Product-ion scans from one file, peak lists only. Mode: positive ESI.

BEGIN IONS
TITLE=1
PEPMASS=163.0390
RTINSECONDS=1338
163.039 999
163.068 51
END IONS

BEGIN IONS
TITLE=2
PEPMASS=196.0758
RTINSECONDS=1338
196.076 999
196.087 206
END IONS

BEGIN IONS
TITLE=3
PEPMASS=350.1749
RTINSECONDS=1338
350.173 838
350.180 999
350.205 67
350.216 58
350.228 29
350.320 26
END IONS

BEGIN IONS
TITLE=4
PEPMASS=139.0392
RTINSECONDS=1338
139.052 999
139.080 115
139.104 65
END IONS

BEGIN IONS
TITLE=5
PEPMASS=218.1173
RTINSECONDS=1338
218.116 999
218.139 59
218.183 18
218.194 17
END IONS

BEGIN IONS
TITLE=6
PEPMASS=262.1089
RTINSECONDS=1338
262.108 999
262.132 49
262.145 38
262.196 41
END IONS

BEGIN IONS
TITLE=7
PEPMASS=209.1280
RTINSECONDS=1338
209.129 999
209.154 53
209.181 20
209.210 14
209.225 8
209.265 5
END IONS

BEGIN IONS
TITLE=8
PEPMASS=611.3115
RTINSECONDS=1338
611.312 999
611.344 65
611.365 61
END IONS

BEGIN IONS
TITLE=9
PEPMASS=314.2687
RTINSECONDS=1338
314.269 999
314.280 266
314.297 65
314.311 51
314.332 12
314.353 16
314.371 10
314.383 12
END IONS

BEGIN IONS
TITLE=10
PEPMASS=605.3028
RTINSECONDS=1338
605.332 999
END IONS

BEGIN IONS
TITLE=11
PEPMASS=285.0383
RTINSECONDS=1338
285.041 999
285.163 65
END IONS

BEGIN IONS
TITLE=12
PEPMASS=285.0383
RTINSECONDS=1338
121.029 526
127.055 306
129.069 185
139.053 137
141.071 154
147.005 173
157.068 156
167.047 103
183.042 309
183.047 642
185.060 250
195.044 310
195.048 88
199.040 160
211.040 812
211.047 159
211.051 193
213.055 215
223.038 83
239.035 348
239.044 138
241.052 999
241.061 353
267.028 638
267.035 86
267.044 164
270.116 241
285.041 174
END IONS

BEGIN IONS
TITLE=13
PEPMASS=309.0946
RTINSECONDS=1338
309.092 999
309.111 355
309.137 91
309.161 54
309.192 18
END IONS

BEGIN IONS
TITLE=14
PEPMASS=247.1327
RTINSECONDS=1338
247.130 999
247.135 610
END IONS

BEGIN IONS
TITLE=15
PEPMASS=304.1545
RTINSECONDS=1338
304.154 999
304.189 59
304.241 15
304.331 7
END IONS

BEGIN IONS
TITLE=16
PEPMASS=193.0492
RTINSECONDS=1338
193.049 999
193.059 165
193.079 39
193.098 9
193.104 10
193.110 7
193.124 14
193.132 7
END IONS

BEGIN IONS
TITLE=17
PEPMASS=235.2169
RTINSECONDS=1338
235.217 999
235.246 43
235.284 11
235.299 12
END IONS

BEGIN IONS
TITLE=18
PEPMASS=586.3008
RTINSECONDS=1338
586.301 999
586.320 371
END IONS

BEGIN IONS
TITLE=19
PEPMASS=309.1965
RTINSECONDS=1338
309.196 999
309.208 151
309.226 49
309.237 46
309.272 12
309.289 9
END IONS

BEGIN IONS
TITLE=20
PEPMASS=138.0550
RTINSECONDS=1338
138.055 999
138.063 159
138.080 38
138.106 7
138.117 8
END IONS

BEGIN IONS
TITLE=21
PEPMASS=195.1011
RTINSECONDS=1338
195.107 999
195.113 309
195.191 703
END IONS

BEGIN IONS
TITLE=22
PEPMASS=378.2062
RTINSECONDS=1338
378.205 999
378.217 378
378.238 106
378.250 91
378.286 19
378.300 9
378.309 11
378.330 20
378.657 10
378.663 10
378.702 9
END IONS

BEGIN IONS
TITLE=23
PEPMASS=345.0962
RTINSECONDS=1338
345.098 999
345.128 74
345.144 48
345.245 172
345.331 198
END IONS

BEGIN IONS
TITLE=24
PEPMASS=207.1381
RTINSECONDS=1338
207.138 999
207.162 58
207.174 51
207.198 12
207.213 20
207.226 9
207.248 7
END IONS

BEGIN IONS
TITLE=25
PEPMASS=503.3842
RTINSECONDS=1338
503.384 999
503.478 12
503.551 6
503.613 6
END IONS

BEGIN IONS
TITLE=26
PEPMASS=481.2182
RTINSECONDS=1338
117.054 172
136.039 999
164.034 930
219.077 190
237.086 706
END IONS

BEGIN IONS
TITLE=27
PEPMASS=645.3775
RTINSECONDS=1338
645.377 999
645.596 16
645.681 15
645.745 10
645.798 13
END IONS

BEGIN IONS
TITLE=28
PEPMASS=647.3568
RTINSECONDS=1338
647.357 999
END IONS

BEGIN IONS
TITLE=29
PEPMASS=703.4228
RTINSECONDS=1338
703.420 999
END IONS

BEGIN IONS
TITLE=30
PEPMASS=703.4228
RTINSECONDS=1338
110.095 733
122.095 363
124.111 500
134.095 223
136.111 283
158.095 167
263.153 215
279.184 219
291.183 363
317.164 426
319.179 999
320.183 486
333.194 345
351.205 576
365.221 753
472.267 176
529.330 156
557.336 146
583.343 227
584.344 183
586.357 211
615.369 226
616.369 255
619.343 143
637.354 257
638.357 211
639.366 384
672.394 154
END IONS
